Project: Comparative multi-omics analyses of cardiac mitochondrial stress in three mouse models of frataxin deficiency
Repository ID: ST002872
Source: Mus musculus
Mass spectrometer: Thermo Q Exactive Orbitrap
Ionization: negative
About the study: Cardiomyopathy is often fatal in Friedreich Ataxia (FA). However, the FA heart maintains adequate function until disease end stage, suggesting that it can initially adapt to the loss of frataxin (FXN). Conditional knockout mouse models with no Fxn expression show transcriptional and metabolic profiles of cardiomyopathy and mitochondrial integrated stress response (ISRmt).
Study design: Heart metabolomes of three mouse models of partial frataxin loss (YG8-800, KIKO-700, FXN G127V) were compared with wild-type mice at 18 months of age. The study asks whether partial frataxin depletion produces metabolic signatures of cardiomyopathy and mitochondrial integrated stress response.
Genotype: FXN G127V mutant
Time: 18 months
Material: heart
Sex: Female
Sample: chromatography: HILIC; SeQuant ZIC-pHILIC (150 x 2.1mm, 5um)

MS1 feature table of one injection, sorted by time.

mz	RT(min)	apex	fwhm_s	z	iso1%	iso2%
203.104	9.84	3.5e4	12	-	-	-
650.306	9.84	2.2e4	6	-	-	-
341.150	9.84	2.2e4	18	-	-	-
83.014	9.84	2.0e4	36	-	-	-
263.035	9.84	1.9e4	15	-	-	-
188.035	9.84	1.7e4	32	-	-	-
292.072	9.86	7.8e4	15	-	-	-
430.148	9.86	6.9e4	25	-	-	-
272.074	9.86	5.5e4	25	-	-	-
133.041	9.86	2.8e4	89	-	-	-
234.062	9.86	2.2e4	16	-	-	-
241.217	9.86	2.2e4	59	-	-	-
88.037	9.88	9.1e4	18	-	-	-
284.117	9.88	5.8e4	28	-	-	-
173.045	9.88	3.3e4	24	-	-	-
165.067	9.88	3.3e4	136	-	-	-
911.441	9.88	2.6e4	10	-	-	-
170.997	9.88	2.4e4	72	-	-	-
250.145	9.88	2.0e4	44	-	-	-
88.154	9.88	1.8e4	11	-	-	-
288.051	9.90	1.4e5	24	-	-	-
649.303	9.90	7.2e4	13	-	-	-
226.039	9.90	4.6e4	11	-	-	-
238.050	9.90	4.4e4	11	-	-	-
221.066	9.90	4.0e4	41	-	-	-
189.040	9.90	3.8e4	16	-	-	-
586.095	9.90	3.8e4	12	-	-	-
676.321	9.90	3.7e4	24	-	-	-
180.041	9.90	3.0e4	45	-	-	-
130.266	9.90	2.4e4	14	-	-	-
273.120	9.90	2.3e4	8	-	-	-
130.023	9.92	1.4e5	8	-	-	-
190.072	9.92	1.1e5	10	-	-	-
88.018	9.92	9.9e4	10	-	-	-
212.023	9.92	8.4e4	11	-	-	-
124.999	9.92	7.5e4	31	-	-	-
130.070	9.92	7.2e4	17	-	-	-
300.039	9.92	7.1e4	38	-	-	-
112.047	9.92	5.1e4	6	-	-	-
189.088	9.92	4.6e4	14	-	-	-
299.105	9.92	4.6e4	16	-	-	-
116.934	9.92	4.6e4	87	-	-	-
559.246	9.92	3.8e4	11	-	-	-
518.234	9.92	2.9e4	12	-	-	-
181.025	9.92	2.4e4	20	-	-	-
206.030	9.94	1.1e5	18	-	-	-
262.128	9.94	5.8e4	12	-	-	-
359.099	9.94	5.6e4	24	-	-	-
189.030	9.94	4.8e4	52	-	-	-
220.094	9.94	3.8e4	12	-	-	-
192.030	9.94	2.9e4	31	-	-	-
148.040	9.94	2.9e4	50	-	-	-
88.048	9.94	2.5e4	14	-	-	-
185.118	9.94	2.4e4	96	-	-	-
196.025	9.94	2.4e4	16	-	-	-
161.056	9.94	2.3e4	8	-	-	-
692.313	9.94	2.2e4	19	-	-	-
160.040	9.94	2.1e4	61	-	-	-
89.037	9.96	1.3e5	20	-	-	-
88.062	9.96	1.1e5	8	-	-	-
916.477	9.96	1.0e5	16	1	39	-
228.064	9.96	6.9e4	13	-	-	-
414.170	9.96	4.6e4	24	-	-	-
112.083	9.96	4.2e4	5	-	-	-
123.028	9.96	3.1e4	40	-	-	-
311.109	9.96	3.0e4	14	-	-	-
254.034	9.96	2.8e4	16	-	-	-
134.036	9.96	2.7e4	99	-	-	-
88.050	9.96	2.6e4	12	-	-	-
111.028	9.96	2.4e4	63	-	-	-
97.028	9.98	5.0e4	17	-	-	-
187.061	9.98	2.7e4	20	-	-	-
157.062	9.98	2.6e4	17	-	-	-
199.097	9.98	1.9e4	7	-	-	-
204.030	9.98	1.8e4	10	-	-	-
145.062	10.00	1.5e5	13	-	-	-
359.150	10.00	8.6e4	16	-	-	-
130.072	10.00	5.4e4	16	-	-	-
157.036	10.00	4.2e4	13	-	-	-
135.020	10.00	3.4e4	76	-	-	-
234.098	10.00	3.3e4	111	-	-	-
123.045	10.00	2.9e4	59	-	-	-
237.098	10.00	2.2e4	30	-	-	-
130.102	10.02	1.2e5	13	-	-	-
118.046	10.02	1.1e5	7	-	-	-
524.273	10.02	4.3e4	12	-	-	-
113.060	10.02	2.8e4	12	-	-	-
200.023	10.02	2.7e4	10	-	-	-
88.062	10.04	1.2e5	12	-	-	-
159.066	10.04	1.1e5	103	-	-	-
112.083	10.04	7.5e4	16	-	-	-
101.061	10.04	5.7e4	81	-	-	-
690.316	10.04	5.2e4	24	-	-	-
112.058	10.04	4.6e4	18	-	-	-
169.062	10.04	3.4e4	26	-	-	-
122.072	10.04	3.2e4	11	-	-	-
199.170	10.04	3.1e4	96	-	-	-
191.035	10.04	2.5e4	55	-	-	-
118.046	10.06	1.6e5	6	-	-	-
249.120	10.06	1.3e5	11	-	-	-
176.056	10.06	1.3e5	14	-	-	-
292.067	10.06	7.1e4	13	-	-	-
118.085	10.06	6.6e4	11	-	-	-
148.061	10.06	6.6e4	121	-	-	-
380.190	10.06	4.8e4	11	-	-	-
118.058	10.06	4.8e4	11	-	-	-
125.900	10.06	3.6e4	11	-	-	-
229.084	10.06	3.4e4	19	-	-	-
315.086	10.06	3.4e4	11	-	-	-
213.068	10.06	3.2e4	7	-	-	-
87.045	10.06	2.8e4	98	-	-	-
97.004	10.06	2.6e4	22	-	-	-
285.131	10.06	2.6e4	8	-	-	-
174.040	10.08	7.0e4	20	-	-	-
306.100	10.08	6.3e4	12	-	-	-
141.056	10.08	3.3e4	120	-	-	-
162.077	10.08	2.6e4	59	-	-	-
136.015	10.08	2.2e4	108	-	-	-
88.061	10.10	7.8e4	8	-	-	-
88.018	10.10	7.7e4	13	-	-	-
366.108	10.10	6.4e4	11	-	-	-
241.092	10.10	3.2e4	7	-	-	-
163.004	10.10	2.7e4	22	-	-	-
112.048	10.12	1.2e5	18	-	-	-
310.078	10.12	1.0e5	13	-	-	-
209.066	10.12	8.9e4	19	-	-	-
119.048	10.12	7.4e4	16	-	-	-
112.046	10.12	7.0e4	16	-	-	-
112.015	10.12	6.0e4	303	-	-	-
138.031	10.12	5.4e4	130	-	-	-
129.030	10.12	4.7e4	24	-	-	-
136.051	10.12	3.1e4	19	-	-	-
309.094	10.12	3.0e4	11	-	-	-
190.026	10.12	2.9e4	105	-	-	-
181.061	10.12	2.8e4	7	-	-	-
202.083	10.12	2.7e4	8	-	-	-
196.061	10.12	2.7e4	101	-	-	-
253.987	10.12	2.4e4	10	-	-	-
139.023	10.12	1.9e4	72	-	-	-
161.045	10.14	1.6e5	40	-	-	-
309.131	10.14	1.6e5	12	1	15	-
155.059	10.14	1.5e5	13	-	-	-
169.007	10.14	6.8e4	18	-	-	-
98.007	10.14	6.1e4	17	-	-	-
268.104	10.14	5.8e4	14	-	-	-
206.067	10.14	5.3e4	13	-	-	-
169.087	10.14	4.3e4	74	-	-	-
159.041	10.14	2.0e4	8	-	-	-
83.014	10.14	1.9e4	8	-	-	-
260.114	10.16	1.2e5	10	-	-	-
271.102	10.16	1.1e5	8	-	-	-
142.998	10.16	7.5e4	31	-	-	-
246.029	10.16	6.3e4	12	-	-	-
243.062	10.16	4.3e4	12	-	-	-
436.164	10.16	4.1e4	8	-	-	-
190.018	10.16	3.6e4	7	-	-	-
96.020	10.16	3.5e4	34	-	-	-
264.058	10.16	3.4e4	8	-	-	-
134.036	10.16	3.3e4	12	-	-	-
381.132	10.16	3.1e4	6	-	-	-
328.078	10.16	3.0e4	11	-	-	-
416.201	10.16	3.0e4	10	-	-	-
189.088	10.16	2.3e4	9	-	-	-
192.066	10.16	2.1e4	79	-	-	-
160.040	10.16	1.8e4	13	-	-	-
88.043	10.18	1.5e5	10	-	-	-
71.014	10.18	9.8e4	42	-	-	-
108.020	10.18	5.1e4	23	-	-	-
215.039	10.18	4.8e4	11	-	-	-
149.061	10.18	4.7e4	104	-	-	-
112.023	10.18	3.7e4	28	-	-	-
112.059	10.18	2.9e4	19	-	-	-
121.040	10.18	2.6e4	21	-	-	-
164.994	10.18	2.4e4	15	-	-	-
193.062	10.18	1.8e4	10	-	-	-
210.983	10.18	1.7e4	9	-	-	-
122.976	10.20	1.2e5	48	-	-	-
154.018	10.20	1.1e5	11	-	-	-
170.043	10.20	9.0e4	13	-	-	-
200.054	10.20	5.9e4	7	-	-	-
166.018	10.20	5.8e4	39	-	-	-
237.124	10.20	5.6e4	33	-	-	-
291.027	10.20	4.4e4	49	-	-	-
113.989	10.20	3.7e4	128	-	-	-
191.067	10.20	3.0e4	12	-	-	-
123.045	10.20	2.7e4	13	-	-	-
181.025	10.20	2.6e4	15	-	-	-
185.118	10.20	2.5e4	12	-	-	-
110.001	10.20	2.5e4	10	-	-	-
109.000	10.20	2.4e4	17	-	-	-
129.970	10.20	2.3e4	13	-	-	-
132.038	10.20	2.3e4	19	-	-	-
169.025	10.20	2.2e4	15	-	-	-
151.026	10.20	2.0e4	15	-	-	-
137.986	10.22	1.3e5	38	-	-	-
239.040	10.22	6.7e4	7	-	-	-
331.113	10.22	6.2e4	7	-	-	-
212.021	10.22	5.6e4	9	-	-	-
83.025	10.22	5.3e4	98	-	-	-
140.986	10.22	5.0e4	41	-	-	-
